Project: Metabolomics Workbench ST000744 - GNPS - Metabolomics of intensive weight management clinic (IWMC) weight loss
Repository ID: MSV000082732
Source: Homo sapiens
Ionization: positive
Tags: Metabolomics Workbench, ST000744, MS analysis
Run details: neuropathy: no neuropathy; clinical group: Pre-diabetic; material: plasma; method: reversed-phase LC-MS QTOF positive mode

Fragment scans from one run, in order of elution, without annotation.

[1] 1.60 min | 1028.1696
459.2493:1 496.3398:14 497.3436:1 518.3228:7 534.2958:4 865.3890:1 991.6686:3 991.7142:1 992.6446:1 992.6761:3 992.7193:1 1013.6630:6 1014.6362:2 1014.6735:4 1015.6376:1 1015.6727:2 1024.8623:1 1028.1674:100

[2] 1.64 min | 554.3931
184.0732:13 478.3307:9 496.3409:100 554.3943:14

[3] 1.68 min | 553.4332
59.0627:14 184.0747:9 299.2006:7 426.7402:5 432.1948:6 478.3325:10 482.3951:4 493.2403:19 493.3119:5 494.2940:4 495.3317:6 496.3409:100 500.3792:5 518.3829:6 535.3779:6 535.4081:7 536.3121:6 536.4100:19

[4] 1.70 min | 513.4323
89.0602:17 133.0855:33 134.0895:10 177.1124:16 178.1167:7 221.1394:6 222.1410:3 250.9851:4 283.1778:4 284.1773:4 327.2029:83 328.2064:100 457.1503:34 460.3820:4 478.3973:8 496.3975:60

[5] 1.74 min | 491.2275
117.0110:3 147.0197:3 165.0320:12 183.0426:18 229.0026:46 361.0992:3 379.1085:14 435.1740:100 473.3835:3

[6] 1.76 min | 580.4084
184.0734:10 504.3459:8 522.3578:100 580.4100:16

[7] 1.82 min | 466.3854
163.1547:5 220.1254:7 225.1786:7 235.1452:10 236.1505:22 259.0178:7 261.2363:7 321.2794:6 332.1489:11 365.2713:5 387.3262:6 389.3434:37 403.3568:42 403.3798:7 413.3429:72 431.3543:98 449.3623:87 466.3869:100

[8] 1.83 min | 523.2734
86.0974:3 104.1077:23 105.1108:7 125.0000:5 184.0734:100 185.0764:30 340.2952:7 505.3504:65 521.6954:6

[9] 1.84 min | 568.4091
184.0725:20 492.3467:5 510.3573:100 568.4109:18

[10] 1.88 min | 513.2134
184.0741:6 185.0789:3 186.0790:5 457.1535:100 478.3973:8 495.3601:5 496.4113:9 513.2167:46

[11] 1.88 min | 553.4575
59.0624:15 88.1135:7 89.1143:4 119.0831:2 331.1575:2 413.7468:4 416.2144:3 419.1864:3 480.3485:6 493.1640:4 493.3051:10 510.2947:4 517.4313:8 518.4568:3 535.4337:3 535.4713:4 536.4183:10 553.4609:100

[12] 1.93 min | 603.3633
301.1436:22 325.2117:100 603.3691:75

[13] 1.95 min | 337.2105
59.0622:100 151.0973:4 279.0922:5 302.2899:4 319.1964:35 320.2969:12 337.2140:65

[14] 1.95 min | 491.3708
117.0100:4 147.0201:4 165.0305:8 183.0416:12 229.0024:36 379.1054:7 435.1711:100 491.3730:38

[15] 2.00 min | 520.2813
171.1159:3 184.0733:5 283.1082:4 313.1199:17 447.1943:35 503.2570:100

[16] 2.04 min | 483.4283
89.0599:18 90.0634:4 133.0857:29 134.0881:11 177.1129:15 178.1152:7 195.1245:5 239.1478:3 240.1539:3 283.1752:93 284.1790:100 466.3795:66

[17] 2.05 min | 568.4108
184.0723:36 492.3438:4 510.3538:100

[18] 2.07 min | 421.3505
89.0620:23 133.0849:28 135.1178:8 151.1014:4 161.1418:11 231.0056:24 239.1483:100 257.0046:30 301.0022:15 320.1971:36 338.9658:6 361.2273:10 403.3370:10 403.3654:10

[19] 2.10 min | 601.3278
71.0619:16 416.2558:1 531.2771:1 533.2862:1 541.3819:1 583.3386:1 599.4272:2 601.3273:100

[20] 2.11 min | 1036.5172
397.2041:6 411.1842:3 531.2770:100 548.3023:52 1036.5145:48

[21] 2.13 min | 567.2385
59.0623:12 507.2459:1 507.2873:1 507.3175:1 507.3302:2 509.3791:3 513.4268:4 523.1727:1 531.4471:7 532.4324:3 532.4551:1 532.4839:1 549.3861:1 549.4258:1 549.4642:3 550.4120:1 550.4536:1 567.2396:100

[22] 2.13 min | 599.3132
59.0619:6 69.0458:10 111.0924:20 119.0845:12 133.0653:5 219.1769:15 346.1689:5 397.1971:13 470.2071:5 470.2415:7 531.2786:62 531.3203:6 539.2802:7 539.3308:6 546.4573:8 581.4500:9 582.2371:5 599.3082:100

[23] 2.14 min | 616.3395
86.0715:19 86.0956:4 336.2034:2 337.2345:5 338.2329:3 515.3459:2 545.4976:3 557.1461:4 557.1696:15 614.2017:2 616.3428:100

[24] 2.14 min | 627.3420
59.0629:3 97.0753:24 139.1196:6 301.1389:2 349.2147:2 511.1922:1 554.2351:1 569.3189:2 569.4031:1 574.4504:1 591.4316:3 592.4710:2 592.5168:2 610.2466:2 610.4663:3 610.4828:2 625.3685:2 627.3415:100

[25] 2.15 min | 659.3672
87.0557:10 129.1022:52 129.1405:2 381.2318:2 553.2645:6 581.2368:2 598.3287:3 599.3003:7 599.3484:5 659.3734:100

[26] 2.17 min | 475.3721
295.1951:100 313.2080:5 355.1542:4 355.2163:59 373.2289:3 415.2390:9 415.2767:11

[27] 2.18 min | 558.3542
189.1650:9 207.1727:11 225.1838:29 243.1956:8 261.2066:31 281.2488:29 299.2567:12 301.2162:9 302.2149:9 317.2690:16 445.4045:7 469.4115:13 487.4115:23 499.2773:28 505.4255:59 523.4386:86 541.4478:69 558.3600:100

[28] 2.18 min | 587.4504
59.0625:23 254.2208:34 263.2371:22 279.2325:39 281.2451:45 282.2481:64 282.2612:20 297.2432:33 317.2683:49 318.2718:70 429.2603:43 498.4449:23 527.2853:36 531.1247:44 534.4570:99 552.4689:100 569.4242:72 570.4789:94

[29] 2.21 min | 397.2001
119.0850:16 263.1306:7 295.1953:28 296.1982:100 314.2060:9 315.1591:6 336.2142:3 337.2226:8 355.2144:3 356.2046:3 356.2256:9 356.2607:5 380.3443:3 397.2017:44

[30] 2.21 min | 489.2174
147.0204:14 175.0116:3 241.0639:4 321.0287:33 377.0881:100 433.1559:36 489.2200:83

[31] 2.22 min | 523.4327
59.0623:6 104.1067:4 125.0006:4 184.0737:23 185.0804:7 347.2901:3 357.2878:4 405.2030:5 407.3851:3 463.3115:10 469.4033:20 487.4141:15 487.4387:5 505.3219:5 505.3410:6 505.4302:58 521.7282:4 523.4279:100

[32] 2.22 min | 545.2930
59.0635:5 146.9812:4 444.1153:6 485.3016:3 486.2756:18 487.2313:8 487.2762:4 527.4003:9 527.4269:7 528.3575:6 543.7090:2 545.2981:100

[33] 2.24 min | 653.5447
59.0619:8 295.1952:13 296.1988:8 313.1967:2 314.2032:1 355.2285:2 507.3042:1 551.4269:4 552.4402:26 593.2447:2 593.2675:2 593.3165:2 593.3433:1 593.3809:1 593.4097:3 593.4518:8 612.4833:6 653.5515:100

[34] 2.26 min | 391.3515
59.0621:21 149.0233:100 167.0330:13 279.1574:8 391.3564:51

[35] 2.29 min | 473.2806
59.0623:100 295.1954:98 319.2097:7 353.1501:15 353.2339:33 353.2583:15 355.2245:23 378.9175:8 413.1621:11 413.2023:11 413.2549:34 413.2883:21 429.3726:6 432.3771:9 438.3451:14 455.3629:36

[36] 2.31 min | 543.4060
59.0615:4 104.1068:22 162.9478:4 240.0978:4 323.2206:4 329.2051:5 330.2123:5 341.3075:7 447.2153:8 447.2831:4 459.2209:12 504.8102:6 506.2781:7 506.3069:7 506.3650:29 513.8009:10 541.6149:5 543.4019:100

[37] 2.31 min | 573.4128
141.0856:11 146.9818:11 171.1028:28 203.0021:13 261.0413:24 295.2066:21 453.1827:98 453.1976:48 471.1884:20 487.2781:33 513.2365:21 513.3251:27 519.4429:31 537.4258:60 538.4084:21 554.3480:14 555.4404:100 555.4785:14

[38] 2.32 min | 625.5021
59.0628:3 104.1096:4 184.0741:4 487.2719:2 506.3561:2 524.3715:38 525.3648:9 525.3864:2 563.3116:10 565.3301:1 565.3485:2 590.4784:4 608.4823:4 608.5219:2 625.5028:100

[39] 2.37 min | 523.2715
59.0626:10 104.1067:2 184.0728:10 235.1408:5 251.2011:2 265.2145:3 331.1443:2 403.2160:13 463.2171:6 465.2131:2 469.4096:5 487.4132:10 505.3651:2 505.4283:33 506.2301:1 506.3375:2 506.3636:6 523.2772:100

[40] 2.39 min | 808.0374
487.2791:24 546.3530:100 547.3571:10 808.0372:27

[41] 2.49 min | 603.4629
321.2111:92 603.4672:100

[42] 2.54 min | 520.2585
147.0201:5 184.0724:9 223.1687:4 239.1581:7 241.0631:3 321.0257:17 377.0892:70 433.1576:34 447.1852:8 459.2254:6 467.3770:7 467.4008:8 479.2020:4 485.4002:10 502.3181:5 503.2347:100 503.3054:5 503.4131:39

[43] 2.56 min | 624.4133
59.0619:16 504.3070:11 526.2994:4 542.2407:8 543.4739:5 562.3292:8 564.1699:5 564.2034:5 564.3509:10 571.4655:13 571.4918:4 589.4314:6 589.4831:48 607.3879:4 607.4348:9 607.4626:14 607.4990:22 624.4089:100

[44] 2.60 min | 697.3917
525.1815:6 581.2460:28 637.3096:100

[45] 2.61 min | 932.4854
581.2426:9 637.3078:100 654.3345:56 932.4877:13

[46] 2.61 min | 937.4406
301.1417:36 659.2921:87 937.4462:100

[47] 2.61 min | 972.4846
581.2456:15 637.3073:100 638.3118:15 654.3343:36 655.3318:5 972.4844:29

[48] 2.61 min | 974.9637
581.2422:14 582.2529:3 637.3087:100 638.3118:16 654.3334:22 655.3323:3 659.2878:72 660.2952:11 966.4476:4 974.9637:73

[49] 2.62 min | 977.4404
659.2902:100 660.2934:14 977.4374:97

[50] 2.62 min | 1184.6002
397.2038:5 531.2765:100 548.3021:16 637.3083:7 654.3358:3 1184.6084:60

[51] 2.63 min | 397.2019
69.0365:2 83.0520:2 107.0891:2 111.0475:3 119.0867:49 133.0673:10 135.0788:7 159.1126:2 245.1217:1 263.1271:30 263.1670:2 296.2000:2 379.3333:5 397.2065:100

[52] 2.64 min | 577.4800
119.0835:4 185.1140:2 277.2265:3 279.2309:5 375.3597:5 391.3718:6 401.3540:1 405.3667:3 419.3583:2 435.3426:2 463.3699:4 473.2583:2 523.4363:2 523.4732:3 532.2782:13 541.4554:11 559.4744:37 577.4850:100

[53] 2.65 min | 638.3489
337.0241:7 338.0278:4 393.0878:6 394.0916:5 470.1218:5 525.1815:11 526.1855:27 581.2444:17 582.2479:100

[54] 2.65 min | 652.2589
184.0732:7 570.2316:4 579.2189:5 582.2516:3 635.2911:100 635.3866:3 637.2963:6 643.3138:5 644.3174:4

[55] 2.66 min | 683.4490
163.1130:16 219.1745:100 428.1786:5 442.1546:15 484.2502:12 498.2232:38 498.2491:6 554.2819:68 563.3262:17 582.2269:5 582.2525:19 623.3226:8 637.3024:14 638.3147:54 642.3088:45 642.3390:15 660.3059:7 660.3429:9

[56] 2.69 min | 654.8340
337.0256:5 393.0872:4 525.1819:14 526.1852:6 581.2446:46 582.2507:25 637.3082:100 638.3129:78

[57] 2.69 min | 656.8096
526.1949:4 527.1935:5 581.2507:13 582.2518:8 583.2520:30 584.2530:8 637.3063:46 638.3116:5 639.3148:100 640.3196:25 654.3354:7 656.8128:19

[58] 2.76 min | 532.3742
119.0854:100 120.0890:36 133.0648:23 134.0674:8 135.0812:3 235.1503:4 236.1541:4 243.0998:5 263.1289:15 264.1324:10 307.1206:7 308.1205:7 397.2046:10 398.2074:22 411.1807:6 412.1860:17 473.3040:23 532.3782:42

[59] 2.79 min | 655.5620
59.0625:4 526.1859:6 581.2474:5 582.2490:32 638.3102:100 655.5632:56

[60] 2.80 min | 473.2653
59.0632:17 324.3270:2 324.3423:1 413.2762:4 414.2494:1 473.2683:100

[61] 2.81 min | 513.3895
59.0632:4 89.0614:4 104.1063:3 133.0878:3 177.1150:3 240.2351:5 265.1665:4 283.1778:2 353.2169:3 392.7423:7 453.3329:3 478.2515:3 496.4078:9 504.8400:2 504.8813:23 505.3785:7 510.4098:3 513.3909:100

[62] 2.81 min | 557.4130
89.0611:5 107.0514:3 131.0869:4 133.0844:8 159.0797:15 160.0834:4 175.0165:6 221.1365:5 231.0790:4 254.1234:5 428.2666:3 436.7879:3 483.1830:4 521.4380:10 539.4299:4 540.2581:100 540.4517:4 548.9047:28

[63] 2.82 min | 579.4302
301.1415:100 561.4819:9 579.4263:12

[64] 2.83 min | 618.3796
88.0777:1 88.1125:23 119.0861:1 337.2331:3 338.2388:2 339.2595:1 340.2538:1 382.1695:1 531.2786:5 533.3629:1 616.4773:1 618.3734:100

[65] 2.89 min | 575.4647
149.0232:12 150.0259:4 205.0844:5 206.0874:4 279.1601:13 280.1636:14 335.1743:3 377.0837:2 377.1003:3 403.3634:3 433.1558:23 433.3300:3 475.3859:3 519.1177:2 521.4408:5 539.4567:4 557.4589:27 575.4655:100

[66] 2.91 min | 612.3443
74.0974:4 171.1008:4 245.2298:6 261.2245:5 263.2355:7 279.2328:60 281.2451:8 297.2439:36 299.2585:4 315.2546:31 391.3571:7 405.3736:23 531.4779:7 541.4667:6 559.4695:40 577.4877:94 595.4976:100 612.3435:52

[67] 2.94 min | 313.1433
91.0550:66 121.0264:5 149.0217:100 205.0848:36 239.0790:4 313.1436:52

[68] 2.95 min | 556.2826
159.0785:16 175.0148:4 223.0614:4 231.0831:3 268.9980:5 281.0502:4 283.0533:6 355.0658:8 357.0706:19 371.0931:5 372.1057:6 373.1017:25 483.2003:11 521.1320:3 538.2866:3 539.2580:100

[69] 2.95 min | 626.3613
59.0631:1 88.1125:13 293.2435:3 311.2127:1 348.3271:1 415.3633:1 433.3645:10 433.4130:1 545.4787:2 566.3447:2 591.4805:6 609.4094:3 609.4357:1 609.4565:1 609.4766:1 609.5115:1 626.3627:100

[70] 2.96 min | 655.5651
59.0621:6 337.0290:1 444.3334:1 525.1859:2 526.1822:2 553.2482:1 581.2384:2 582.2438:12 620.2891:1 638.3107:35 655.5598:100

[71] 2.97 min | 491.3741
59.0616:14 89.0634:28 101.0707:3 133.0907:19 211.1343:14 221.1395:15 313.3229:12 362.2072:57 448.2953:28 455.4059:28 456.3250:28 456.3582:14 473.4147:14 473.4454:29 474.3549:14 482.8583:100

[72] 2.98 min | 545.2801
165.0305:4 183.0416:12 229.0019:31 379.1089:10 435.1723:100 545.2804:51

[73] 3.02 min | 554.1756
133.0912:5 207.0333:10 223.0639:21 266.9988:17 281.0505:20 297.0751:9 341.0176:4 355.0705:73 371.1041:100 419.1788:8 420.1734:5 420.1945:19 519.1383:7 519.4020:5 537.1615:14 537.4535:6 552.4998:11 554.1765:28

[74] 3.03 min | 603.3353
59.0632:7 184.0746:1 229.0042:3 305.2660:2 323.2719:7 323.2876:6 379.1102:1 435.1707:14 543.3672:7 543.3938:1 545.2745:2 545.3013:3 585.5253:1 603.3378:100
